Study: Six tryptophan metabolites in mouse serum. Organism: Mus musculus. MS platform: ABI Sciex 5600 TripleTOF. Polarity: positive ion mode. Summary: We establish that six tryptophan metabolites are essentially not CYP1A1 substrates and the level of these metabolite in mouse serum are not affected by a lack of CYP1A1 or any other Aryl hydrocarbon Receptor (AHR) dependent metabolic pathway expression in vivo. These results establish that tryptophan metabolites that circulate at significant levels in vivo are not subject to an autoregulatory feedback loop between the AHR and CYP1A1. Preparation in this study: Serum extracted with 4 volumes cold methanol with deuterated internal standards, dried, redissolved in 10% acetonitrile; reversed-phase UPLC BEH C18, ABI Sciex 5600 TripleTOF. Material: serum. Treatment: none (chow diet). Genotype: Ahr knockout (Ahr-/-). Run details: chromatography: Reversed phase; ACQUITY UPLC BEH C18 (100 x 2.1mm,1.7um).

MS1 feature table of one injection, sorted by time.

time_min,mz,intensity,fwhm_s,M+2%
5.18,265.1034,1.8e2,16,-
5.18,129.0540,1.8e2,13,-
5.18,332.0957,1.7e2,39,-
5.18,393.2943,1.5e2,18,-
5.18,161.0117,7.7e1,18,-
5.18,156.0421,7.6e1,18,-
5.18,56.1560,6.3e1,21,-
5.18,141.0704,5.9e1,28,-
5.18,233.9820,5.8e1,18,-
5.22,485.2721,3.0e2,13,-
5.22,175.0334,2.2e2,10,-
5.22,377.9310,1.9e2,13,-
5.22,392.2914,1.8e2,21,-
5.22,195.9129,1.3e2,39,-
5.22,148.0396,9.3e1,34,-
5.22,115.9632,8.1e1,67,-
5.22,62.8652,5.7e1,16,-
5.22,157.0849,5.6e1,39,-
5.27,241.1046,9.6e2,8,-
5.27,183.1015,4.3e2,16,-
5.27,249.1869,2.1e2,31,-
5.27,201.1118,2.0e2,16,-
5.27,127.0752,1.7e2,10,-
5.27,165.0912,1.6e2,18,-
5.27,137.0947,1.5e2,16,-
5.27,257.1459,1.2e2,57,-
5.27,737.4236,8.9e1,16,-
5.31,379.1937,3.2e2,13,-
5.31,55.0108,1.6e2,13,-
5.31,177.9486,9.9e1,39,-
5.35,507.1210,1.4e2,10,-
5.35,249.1843,1.1e2,88,-
5.35,59.0489,4.6e1,67,-
5.40,215.1255,5.2e2,10,-
5.40,346.1979,3.7e2,16,-
5.40,287.1479,3.7e2,13,-
5.40,146.0599,2.9e2,18,-
5.40,192.0656,2.7e2,18,-
5.40,91.0531,2.5e2,13,-
5.40,436.3464,2.0e2,8,-
5.40,114.9696,1.2e2,26,-
5.40,116.0703,9.9e1,129,-
5.40,371.3132,9.1e1,21,-
5.40,84.9589,8.4e1,75,-
5.40,167.9168,7.7e1,13,-
5.40,371.0960,7.6e1,23,-
5.40,253.1806,6.4e1,18,-
5.40,167.1071,6.2e1,26,-
5.40,133.9273,5.5e1,39,-
5.44,283.1162,4.4e2,13,-
5.44,243.1235,2.2e2,13,-
5.48,151.0753,1.3e3,10,-
5.48,95.0855,8.8e2,10,-
5.48,167.0683,9.0e1,18,-
5.53,312.2385,5.8e2,10,-
5.53,267.1803,3.5e2,13,-
5.53,205.0864,1.1e2,44,-
5.53,177.0547,9.5e1,23,-
5.53,251.1260,8.0e1,36,-
5.53,223.0962,7.6e1,39,-
5.53,131.9670,7.5e1,21,-
5.53,120.0802,7.4e1,23,-
5.57,749.4225,1.2e2,21,-
5.57,279.0945,9.9e1,31,-
5.61,68.0116,1.2e3,539,-
5.61,316.0604,1.1e3,16,-
5.61,308.2063,6.2e2,10,-
5.61,140.0680,5.9e2,52,-
5.61,303.1413,5.3e2,21,-
5.61,307.1134,4.2e2,10,-
5.66,358.2431,5.2e2,10,-
5.66,153.0908,3.8e2,10,-
5.66,596.3422,3.2e2,13,-
5.66,235.0947,8.6e1,23,-
5.70,839.8418,1.2e3,8,-
5.70,566.8897,1.2e3,8,-
5.70,858.8146,7.9e2,10,-
5.70,880.8381,7.3e2,8,-
5.70,850.8325,4.3e2,8,-
5.70,905.7807,4.0e2,8,-
5.70,542.2448,3.6e2,10,-
5.74,267.1206,1.8e2,16,-
5.79,384.3082,1.7e2,44,-
5.79,163.0754,1.5e2,145,-
5.79,199.0952,1.3e2,31,-
5.79,245.0792,1.1e2,49,-
5.79,305.1549,9.5e1,26,-
5.79,229.1399,7.5e1,31,-
5.83,225.1097,5.5e2,16,-
5.83,371.1008,8.3e1,23,-
5.87,276.1813,7.3e2,13,-
5.87,213.1106,6.1e2,10,-
5.87,392.2870,1.8e2,52,-
5.87,371.3182,9.6e1,16,-
5.92,271.1149,9.8e2,10,-
5.92,195.0989,4.8e2,8,-
5.92,331.1719,3.1e2,13,-
5.92,127.0753,1.2e2,10,-
5.92,860.4894,6.3e1,13,-
5.92,359.2027,5.5e1,18,-
5.92,139.1116,4.7e1,26,-
5.96,121.0643,5.2e2,10,-
5.96,422.1956,4.4e2,13,-
5.96,306.1898,1.2e2,13,-
5.96,329.1554,7.8e1,36,-
6.00,283.1151,5.7e2,16,-
6.00,181.0837,4.1e2,10,-
6.00,139.0747,3.6e2,8,-
6.00,707.4097,2.9e2,16,-
6.00,259.1511,2.7e2,21,-
6.05,311.2075,5.4e2,10,-
6.05,275.1590,4.6e2,10,-
6.05,356.2653,4.1e2,10,-
6.05,373.1493,3.0e2,8,-
6.05,328.2317,2.6e2,13,-
6.05,393.2093,2.2e2,23,-
6.05,257.1416,1.4e2,26,-
6.05,289.1620,1.4e2,16,-
6.05,301.1379,9.8e1,13,-
6.05,223.0935,9.2e1,18,-
6.05,193.9202,8.3e1,34,-
6.05,177.9481,6.7e1,23,-
6.05,167.9164,5.8e1,41,-
6.05,191.1071,5.3e1,21,-
6.09,253.1047,1.2e3,10,-
6.09,255.1196,8.0e2,8,-
6.09,197.1168,4.0e2,10,-
6.09,179.1063,2.8e2,16,-
6.09,215.1253,2.0e2,18,-
6.09,303.1345,1.9e2,10,-
6.09,89.9394,1.7e2,106,-
6.09,327.0782,1.1e2,26,-
6.09,325.1263,5.9e1,16,-
6.13,211.1439,8.3e2,13,-
6.13,347.1677,5.7e2,18,-
6.13,285.1306,3.4e2,28,-
6.17,421.2044,9.3e2,16,-
6.17,399.2225,1.7e2,16,-
6.22,610.3548,3.2e2,21,-
6.22,818.4795,2.7e2,18,-
6.22,223.0966,1.2e2,23,-
6.22,145.9292,1.1e2,60,-
6.22,165.0904,8.0e1,41,-
6.22,142.9392,6.0e1,23,-
6.26,313.0604,8.3e2,13,-
6.26,272.0343,6.1e2,10,-
6.26,263.0871,5.1e2,18,-
6.26,178.0857,3.8e2,18,-
6.26,125.0593,3.6e2,13,-
6.26,143.0705,2.0e2,21,-
6.26,84.9593,8.0e1,44,-
6.30,255.0583,5.6e2,23,-
6.30,125.0954,2.9e2,16,-
6.30,309.2041,2.1e2,39,-
6.30,209.1160,2.0e2,16,-
6.30,204.1219,1.6e2,10,-
6.30,203.0535,1.0e2,39,-
6.30,199.1304,1.0e2,21,-
6.30,114.0920,8.8e1,18,-
6.30,115.9632,7.7e1,41,-
6.30,386.1535,7.0e1,36,-
6.30,116.0707,6.9e1,44,-
6.30,128.1065,6.7e1,23,-
6.30,221.0777,6.5e1,26,-
6.30,69.9931,6.1e1,47,-
6.35,166.0860,9.9e2,8,-
6.35,232.9849,2.2e2,16,-
6.35,249.1122,6.3e1,28,-
6.39,130.0650,5.1e2,13,-
6.39,188.0708,4.6e2,16,-
6.39,301.1590,1.7e2,21,-
6.39,269.1393,1.0e2,28,-
6.39,91.0539,6.1e1,18,-
6.39,519.1391,5.5e1,36,-
6.39,251.1258,4.0e1,21,-
6.43,197.1170,1.2e3,10,-
6.43,215.1272,2.3e2,10,-
6.43,179.1056,2.1e2,10,-
6.43,722.4294,1.4e2,21,-
6.43,341.0924,1.3e2,26,-
6.43,281.1366,7.3e1,21,-
6.48,236.1649,4.9e2,13,-
6.48,355.2323,4.7e2,16,-
6.48,372.2593,3.5e2,16,-
6.48,400.2903,3.3e2,13,-
6.48,822.3723,7.2e1,10,-
6.52,303.1774,6.8e2,21,-
6.52,185.1149,3.0e2,10,-
6.52,414.2698,1.5e2,21,-
6.52,195.0646,9.7e1,16,-
6.56,391.1936,6.6e2,16,-
6.56,205.0960,3.2e2,8,-
6.56,413.1750,8.0e1,16,-
6.61,299.1463,6.8e2,23,11
6.61,241.1432,4.4e2,23,-
6.61,239.0899,3.3e2,54,-
6.61,721.4218,2.7e2,31,-
6.61,317.1563,2.3e2,16,-
6.61,608.3379,1.5e2,16,-
6.61,531.8045,1.3e2,26,-
